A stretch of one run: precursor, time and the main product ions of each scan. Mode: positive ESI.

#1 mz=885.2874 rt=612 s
S > 33 % at m/z 885.290 580.828.
M 8–33 % at m/z 581.834 612.883 613.892.
W ≤ 8 % at m/z 579.823 582.839 626.524 868.750 850.792 611.877 564.506 612.561 612.508 563.503 537.494 867.839 552.510.

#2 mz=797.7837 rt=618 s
S > 33 % at m/z 797.776.
M 8–33 % at m/z 524.476 552.507 523.472.
W ≤ 8 % at m/z 551.504 724.697 795.232 658.649 496.444.

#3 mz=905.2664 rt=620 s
S > 33 % at m/z 905.260.
W ≤ 8 % at m/z 887.877 598.871.

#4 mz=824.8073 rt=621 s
S > 33 % at m/z 551.495 550.489 553.507 552.505.
M 8–33 % at m/z 549.486 579.524 524.474 525.476 578.521.
W ≤ 8 % at m/z 523.465 565.516 522.460 751.711 537.483 577.518 313.272.

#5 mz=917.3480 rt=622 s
S > 33 % at m/z 917.344 612.884 613.890.
M 8–33 % at m/z 611.879 614.897.
W ≤ 8 % at m/z 914.417 610.911 615.898.

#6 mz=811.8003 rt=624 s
S > 33 % at m/z 538.491 552.507 537.486.
M 8–33 % at m/z 551.502 566.521 524.473.
W ≤ 8 % at m/z 738.710 523.471 565.519 510.459 672.669.

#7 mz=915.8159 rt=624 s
S > 33 % at m/z 611.877 612.883 613.889 610.872.
M 8–33 % at m/z 614.894.
W ≤ 8 % at m/z 913.414 609.867 915.815.

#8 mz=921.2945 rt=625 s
S > 33 % at m/z 921.301.
M 8–33 % at m/z 615.898 616.900 614.894.
W ≤ 8 % at m/z 613.891 918.353 612.882 632.852 633.858 611.878 617.904.

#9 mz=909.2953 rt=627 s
S > 33 % at m/z 909.296.
M 8–33 % at m/z 605.840 606.844 607.855 608.858 609.865 604.836.
W ≤ 8 % at m/z 610.867 611.879 612.877 858.813 613.890 614.900 841.716 845.819 603.837 611.913 836.812.

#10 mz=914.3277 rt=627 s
S > 33 % at m/z 914.327 610.874 609.867 611.879.
M 8–33 % at m/z 612.886 613.892.
W ≤ 8 % at m/z 608.860 614.892.

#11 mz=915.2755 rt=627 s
S > 33 % at m/z 611.878 610.872 612.884.
M 8–33 % at m/z 613.890 609.866.
W ≤ 8 % at m/z 614.891 912.403.

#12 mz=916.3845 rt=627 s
S > 33 % at m/z 611.877 612.884 613.891.
M 8–33 % at m/z 610.872.
W ≤ 8 % at m/z 614.893.

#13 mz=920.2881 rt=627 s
S > 33 % at m/z 615.898 614.895 613.892.
W ≤ 8 % at m/z 616.902 612.890.

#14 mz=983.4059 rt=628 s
S > 33 % at m/z 923.311 925.320.
M 8–33 % at m/z 615.904 88.111 920.310 923.371 638.555 924.352 965.995 925.271 920.268 283.048 615.880 614.918 653.541.
W ≤ 8 % at m/z 924.306 923.627 923.914.

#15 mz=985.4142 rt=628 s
S > 33 % at m/z 985.410.
W ≤ 8 % at m/z 88.114 925.346 968.787 867.751 967.821 917.256 86.072 925.296 842.736 293.240 920.291 869.756 611.884 900.741 102.130 89.070 89.115.

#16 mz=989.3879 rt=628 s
S > 33 % at m/z 88.112 613.893 929.738 923.300.
M 8–33 % at m/z 831.740 930.363 954.829 907.789 972.862 89.069 921.276 923.328 89.114 923.342 923.314 954.880 945.700 921.300.

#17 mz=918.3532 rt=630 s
S > 33 % at m/z 918.351 613.891.
M 8–33 % at m/z 614.896 612.885.

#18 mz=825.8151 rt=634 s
S > 33 % at m/z 825.804 552.506.
M 8–33 % at m/z 551.503.
W ≤ 8 % at m/z 752.728 524.475 580.538 523.472 686.679 579.535 823.169.

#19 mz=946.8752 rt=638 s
S > 33 % at m/z 642.922 643.932 644.938 611.879.
M 8–33 % at m/z 610.872 612.883 645.945 641.915 613.890.
W ≤ 8 % at m/z 609.863 828.851 88.112.

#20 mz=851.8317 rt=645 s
S > 33 % at m/z 851.833 579.535 551.503.
W ≤ 8 % at m/z 778.743 578.520 816.665 552.504.

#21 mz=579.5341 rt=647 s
S > 33 % at m/z 301.141 579.534.

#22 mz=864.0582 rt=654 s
S > 33 % at m/z 590.558 564.542 563.537 589.555.
M 8–33 % at m/z 846.797 578.521 577.521 591.563.
W ≤ 8 % at m/z 592.573 604.542 565.549 538.530 603.540 562.530 579.532 618.589 561.518 537.525.

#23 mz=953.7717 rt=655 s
S > 33 % at m/z 871.773 953.769.
M 8–33 % at m/z 680.626.
W ≤ 8 % at m/z 936.875 552.509 679.629 846.556 551.501 868.808.

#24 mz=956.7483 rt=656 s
S > 33 % at m/z 871.770 956.741 655.565.
M 8–33 % at m/z 939.836 607.568 683.595.
W ≤ 8 % at m/z 579.534 315.267 657.579 874.779 605.554 627.530 601.516 341.307 912.759 631.566.

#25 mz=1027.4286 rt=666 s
S > 33 % at m/z 1027.433 634.934.
M 8–33 % at m/z 760.018 635.941 633.931.
W ≤ 8 % at m/z 902.344 761.027 881.882 616.929 759.016.

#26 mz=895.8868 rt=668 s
S > 33 % at m/z 608.570 580.538 607.567.
M 8–33 % at m/z 579.534.
W ≤ 8 % at m/z 622.586 650.620 636.602 594.556.

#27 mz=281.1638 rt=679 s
S > 33 % at m/z 151.028 150.026 149.023.
M 8–33 % at m/z 281.165 207.091.
W ≤ 8 % at m/z 206.089 205.086 122.030 121.028 123.033.

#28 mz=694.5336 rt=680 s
S > 33 % at m/z 579.533.
M 8–33 % at m/z 694.539.

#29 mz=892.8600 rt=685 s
S > 33 % at m/z 892.871 619.603 593.587.
M 8–33 % at m/z 591.571 563.541 875.843 565.555 857.709 827.665 621.619 633.581 537.521.
W ≤ 8 % at m/z 605.556 575.387 875.717 647.629 577.526 607.573.

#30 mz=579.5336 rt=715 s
S > 33 % at m/z 301.141.
M 8–33 % at m/z 579.532.

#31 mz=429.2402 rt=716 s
S > 33 % at m/z 429.234.
W ≤ 8 % at m/z 383.326 88.113 324.965 102.126 394.243 371.157 314.278 368.872 301.139 385.187 412.366 165.088 321.205 282.950 376.925 105.031 368.983.

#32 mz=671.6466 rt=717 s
S > 33 % at m/z 573.484 551.501 671.644.
W ≤ 8 % at m/z 393.296 415.221 120.965.

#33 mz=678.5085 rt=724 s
S > 33 % at m/z 563.525 580.536.
M 8–33 % at m/z 661.451 661.508.
W ≤ 8 % at m/z 291.230 393.241 133.084 422.231 421.231 177.112 661.700 335.258 247.202 184.071.

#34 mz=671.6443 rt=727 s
S > 33 % at m/z 573.482 551.500 671.643.
W ≤ 8 % at m/z 393.295 120.966 415.222 239.235.

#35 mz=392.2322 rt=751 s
S > 33 % at m/z 149.023 150.025.
M 8–33 % at m/z 167.033 280.161.
W ≤ 8 % at m/z 168.036 279.158 71.086 113.131 262.150 57.072 121.028.

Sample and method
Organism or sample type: Mus musculus
Study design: Macrophages from wild type and RAGE knockout mice were left untreated or exposed to BSA control, palmitate plus oleate, or conditioned media from adipocytes treated with BSA or palmitate plus oleate. The study examines how fatty acids and genotype affect macrophage lipid levels, with 4 replicates per group.
Sample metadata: material: macrophages; treatment: BSA (control); method: QTOF positive mode; genotype: RAGE knockout
Data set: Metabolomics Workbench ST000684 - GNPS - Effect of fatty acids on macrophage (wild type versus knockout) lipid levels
